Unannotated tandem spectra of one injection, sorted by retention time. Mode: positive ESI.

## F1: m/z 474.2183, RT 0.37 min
INTENSE: [86.0961 132.1008]
MODERATE: [133.1052 136.0613 268.1023]
FAINT: [87.0969 133.0590 206.0221 287.0480 332.1407]

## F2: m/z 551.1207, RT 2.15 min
INTENSE: [163.0377]
MODERATE: [145.0271 164.0386 195.0853 255.0215 374.0744 411.0644 429.0728]

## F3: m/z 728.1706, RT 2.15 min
INTENSE: [377.0844]
MODERATE: [163.0383 355.1035 378.0868]
FAINT: [164.0420]

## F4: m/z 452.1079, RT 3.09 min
INTENSE: [329.0843 395.0959]
MODERATE: [127.0380 149.0201 182.9968 185.0433 201.0127 267.0840 311.0722 312.0756 330.0847 353.0880 393.1135 396.0979]
FAINT: [164.9870 327.0324 351.0359 437.1000]

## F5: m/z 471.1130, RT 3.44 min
INTENSE: [223.0592]
MODERATE: [131.0477 179.0484 224.0638]
FAINT: [162.0220 163.0741 190.0244 208.0367 308.0923]

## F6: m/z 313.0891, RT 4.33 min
INTENSE: [108.0438 156.0102 156.0752]
MODERATE: [92.0495 154.0610 155.0676 157.0791 173.0582 218.0224 245.1029 311.0808]
FAINT: [124.0489 125.0583 141.0529 149.0579 157.0160 158.0036 230.0819]

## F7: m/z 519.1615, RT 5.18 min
INTENSE: [131.0482 163.0743]
MODERATE: [103.0537 132.0523 133.0610 161.0582 164.0770 185.0556]
FAINT: [131.0169 137.0579 147.0449 162.0593 291.1020 311.1240]

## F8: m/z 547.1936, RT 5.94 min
INTENSE: [131.0478 137.0590 147.0446 161.0577 163.0744 179.0694]
MODERATE: [103.0571 119.0494 132.0530 133.0643 138.0622 175.0735 180.0733 207.1002 247.0933]
FAINT: [148.0490 162.0624 185.0582]

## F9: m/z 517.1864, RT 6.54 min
INTENSE: [137.0582 291.1017 337.2735]
MODERATE: [145.0256 161.0582 162.0638 177.0540 184.0742 199.0742 231.0813 259.0746 260.0842 263.1037 276.0790 277.0831 292.1075 308.0997 323.1280]

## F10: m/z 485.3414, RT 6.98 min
INTENSE: [202.0778 203.0843 205.0997 215.0860 216.0916 217.0995 221.0953 228.0914 229.0998 230.1071 231.1173 233.0939 241.0987 243.1168 245.0937 255.1130 259.1105 485.3421]

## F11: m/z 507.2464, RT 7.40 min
INTENSE: [170.9782 337.2745 507.2475]
MODERATE: [124.9362 227.0062 325.2065 338.2770 461.1992 462.2112]
FAINT: [183.0413 263.0309 433.2078]

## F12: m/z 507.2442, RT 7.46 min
INTENSE: [170.9786 337.2758 507.2456]
MODERATE: [124.9362 142.9476 227.0032 325.2107 338.2787 461.2015]
FAINT: [201.0522 216.9791 462.2103]

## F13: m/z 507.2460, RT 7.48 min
INTENSE: [170.9783 337.2747 507.2463]
MODERATE: [124.9372 227.0053 324.3212 325.2102 338.2810 461.2067 462.2055]

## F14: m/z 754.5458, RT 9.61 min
INTENSE: [754.5442]
FAINT: [184.0720 337.1669]

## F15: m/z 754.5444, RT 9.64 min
INTENSE: [754.5451]
FAINT: [184.0717 573.4951 599.4326]

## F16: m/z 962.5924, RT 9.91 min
INTENSE: [962.5909]
MODERATE: [681.3431 683.3546]
FAINT: [335.2580 336.2664 337.2726 682.3477 684.3634]

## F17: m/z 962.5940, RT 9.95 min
INTENSE: [962.5919]
MODERATE: [307.2623 681.3441 683.3599 684.3578]

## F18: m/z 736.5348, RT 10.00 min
INTENSE: [736.5380]
FAINT: [575.5074 597.4813 599.4952]

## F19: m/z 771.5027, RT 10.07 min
INTENSE: [771.5051]
MODERATE: [493.2696 519.2975]

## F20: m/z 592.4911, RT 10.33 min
INTENSE: [592.4915]
MODERATE: [314.2758]

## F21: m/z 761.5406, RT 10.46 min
INTENSE: [575.5040 576.5081]
MODERATE: [184.0737 263.2374 313.2753 573.4872 574.4958 577.5112]
FAINT: [95.0847 109.0984 183.0381 239.2302 337.2728]

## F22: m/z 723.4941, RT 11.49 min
INTENSE: [148.9975 597.4833 723.4962]
MODERATE: [167.0078 239.2362 467.2553 573.4896 575.5059 576.5101 595.4695 598.4894 599.5007 721.4813]
FAINT: [95.0864 109.1003 443.2436 461.2694 598.4291]

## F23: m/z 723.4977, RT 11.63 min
INTENSE: [148.9971 597.4844 723.4972]
MODERATE: [95.0840 167.0085 467.2458 573.4904 575.5058 576.5076 577.5197 595.4692 596.4767 598.4938 599.5001 601.5153 639.5081 721.4763]
FAINT: [640.5012]

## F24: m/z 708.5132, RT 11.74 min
INTENSE: [495.2654 551.3295 552.3335 607.3907 608.3955 663.4531 664.4578]
MODERATE: [439.2046 496.2693 553.3416 609.3975 665.4645]
FAINT: [383.1445 440.2133 497.2752 663.3465]

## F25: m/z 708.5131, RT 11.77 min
INTENSE: [495.2664 551.3287 552.3327 607.3918 608.3951 663.4567 664.4581]
MODERATE: [439.2047 496.2706 553.3380 609.3960 665.4627]
FAINT: [440.2136 497.2726 708.5121]

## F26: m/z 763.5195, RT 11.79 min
INTENSE: [101.0700]
MODERATE: [102.0712 575.5052 576.5025]

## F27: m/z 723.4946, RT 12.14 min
INTENSE: [148.9953 597.4859 723.4979]
MODERATE: [129.9901 167.0077 467.2512 573.4879 575.5098 576.5126 595.4675 596.4665 598.4883 685.4412 686.4466 721.4769]

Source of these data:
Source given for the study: food metagenome
Acquired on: maXis
Sample: setting: solid material, frozen; method: C18 reverse phase UHPLC, ESI positive, Bruker maXis impact HD; food category: food_source_plant; material: Carrots_raw; extract: ethanol-water (19:1)
Project: GFOP - Food - Beverage - Data set 1
Keywords: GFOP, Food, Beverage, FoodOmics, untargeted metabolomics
